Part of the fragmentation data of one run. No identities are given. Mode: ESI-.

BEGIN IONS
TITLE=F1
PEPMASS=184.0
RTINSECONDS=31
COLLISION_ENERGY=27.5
165.8 20
164.9 56
155.0 40
153.9 8
150.9 15
141.1 29
139.9 10
139.0 100
137.1 18
125.1 8
124.3 17
110.3 7
102.0 15
101.2 39
97.1 10
95.1 8
89.0 78
68.8 10
END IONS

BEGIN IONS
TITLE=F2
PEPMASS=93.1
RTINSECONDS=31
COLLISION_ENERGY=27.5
92.9 100
END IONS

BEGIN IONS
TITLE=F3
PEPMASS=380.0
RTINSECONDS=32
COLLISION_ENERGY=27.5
362.0 10
361.1 7
283.2 6
282.0 100
264.1 5
158.9 9
END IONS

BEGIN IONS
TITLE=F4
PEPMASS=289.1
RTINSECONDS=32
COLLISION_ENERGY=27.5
271.1 100
270.3 13
END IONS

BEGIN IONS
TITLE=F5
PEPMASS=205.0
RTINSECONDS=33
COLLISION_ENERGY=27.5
187.0 85
161.0 4
124.9 100
END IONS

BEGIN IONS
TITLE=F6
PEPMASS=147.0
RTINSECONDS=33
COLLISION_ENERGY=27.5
146.9 5
128.9 100
END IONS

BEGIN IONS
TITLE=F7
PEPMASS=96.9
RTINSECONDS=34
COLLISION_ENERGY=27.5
97.0 100
79.0 1
END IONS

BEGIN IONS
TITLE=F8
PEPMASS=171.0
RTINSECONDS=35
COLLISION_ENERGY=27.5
79.0 100
END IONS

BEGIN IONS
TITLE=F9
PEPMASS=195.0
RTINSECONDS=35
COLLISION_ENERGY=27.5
177.0 100
END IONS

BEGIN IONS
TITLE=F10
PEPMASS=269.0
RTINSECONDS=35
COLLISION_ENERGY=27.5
171.0 100
END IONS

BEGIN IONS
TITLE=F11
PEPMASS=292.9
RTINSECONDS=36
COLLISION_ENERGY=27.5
194.9 100
END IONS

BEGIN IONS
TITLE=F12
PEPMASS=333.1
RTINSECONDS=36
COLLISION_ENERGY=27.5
241.0 63
152.9 100
END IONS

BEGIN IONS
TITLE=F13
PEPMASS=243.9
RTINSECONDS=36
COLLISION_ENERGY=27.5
200.0 9
199.2 12
182.1 17
181.4 8
146.0 100
96.8 32
END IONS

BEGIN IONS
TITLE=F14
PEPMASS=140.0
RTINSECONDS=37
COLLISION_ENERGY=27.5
139.9 50
78.9 100
END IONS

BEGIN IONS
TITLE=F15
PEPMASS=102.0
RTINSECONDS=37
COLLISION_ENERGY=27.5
101.9 100
END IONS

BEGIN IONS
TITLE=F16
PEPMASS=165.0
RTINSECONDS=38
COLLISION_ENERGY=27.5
165.0 9
147.0 100
146.2 7
129.0 40
123.9 6
75.0 8
END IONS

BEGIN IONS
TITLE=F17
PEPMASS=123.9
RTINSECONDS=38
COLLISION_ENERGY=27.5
124.0 100
END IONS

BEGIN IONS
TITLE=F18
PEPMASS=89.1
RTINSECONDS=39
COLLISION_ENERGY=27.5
89.0 100
88.1 15
END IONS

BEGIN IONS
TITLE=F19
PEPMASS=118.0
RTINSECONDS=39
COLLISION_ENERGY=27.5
118.0 100
74.1 6
72.9 1
END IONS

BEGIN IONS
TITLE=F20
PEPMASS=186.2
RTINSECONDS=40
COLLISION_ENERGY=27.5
168.0 59
167.0 100
166.0 37
155.1 13
149.1 17
148.0 58
147.0 49
136.0 11
124.0 58
123.0 15
121.9 12
117.9 19
117.0 14
116.1 13
92.9 19
92.0 26
91.0 16
87.9 9
END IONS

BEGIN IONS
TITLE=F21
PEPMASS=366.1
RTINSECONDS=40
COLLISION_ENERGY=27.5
320.9 6
306.0 6
276.0 10
213.8 6
186.1 22
185.0 28
183.9 6
180.1 4
179.0 100
161.1 5
143.1 6
END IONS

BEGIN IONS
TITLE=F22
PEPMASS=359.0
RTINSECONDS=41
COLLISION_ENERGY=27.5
340.9 6
315.0 10
314.0 12
313.1 8
298.4 6
297.1 17
288.9 16
275.0 18
273.9 100
272.9 45
268.8 6
242.0 13
239.1 8
236.8 7
221.0 41
179.0 10
173.1 7
171.0 7
END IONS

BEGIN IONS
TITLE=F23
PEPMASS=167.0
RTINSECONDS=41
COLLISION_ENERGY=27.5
167.0 100
124.0 16
123.1 1
END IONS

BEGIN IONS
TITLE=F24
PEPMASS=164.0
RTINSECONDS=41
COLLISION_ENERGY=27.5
164.0 14
145.0 11
119.0 5
100.0 100
62.9 75
END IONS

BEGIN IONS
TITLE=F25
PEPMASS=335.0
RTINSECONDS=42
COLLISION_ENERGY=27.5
167.1 100
END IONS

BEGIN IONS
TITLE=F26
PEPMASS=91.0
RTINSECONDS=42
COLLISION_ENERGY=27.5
91.1 100
89.0 2
71.1 2
59.1 2
END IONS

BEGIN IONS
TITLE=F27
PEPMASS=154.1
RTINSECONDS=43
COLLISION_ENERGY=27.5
154.0 100
137.0 21
136.0 21
118.0 1
110.1 2
109.1 2
108.0 1
93.0 1
END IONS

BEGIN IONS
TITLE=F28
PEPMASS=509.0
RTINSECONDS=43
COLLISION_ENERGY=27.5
166.9 100
END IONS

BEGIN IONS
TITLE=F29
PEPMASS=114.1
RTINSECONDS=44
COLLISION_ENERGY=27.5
114.0 100
END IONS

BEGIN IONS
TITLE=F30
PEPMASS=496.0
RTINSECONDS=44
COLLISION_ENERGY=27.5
340.8 16
178.9 6
161.1 9
154.0 100
END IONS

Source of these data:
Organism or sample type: Rattus norvegicus
MS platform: Thermo Q Exactive Orbitrap
Material: brain tissue
Method: negative mode, reversed phase C18-PFP
Run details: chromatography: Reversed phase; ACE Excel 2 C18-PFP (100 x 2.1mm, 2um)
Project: Cocaine administration and withdrawal
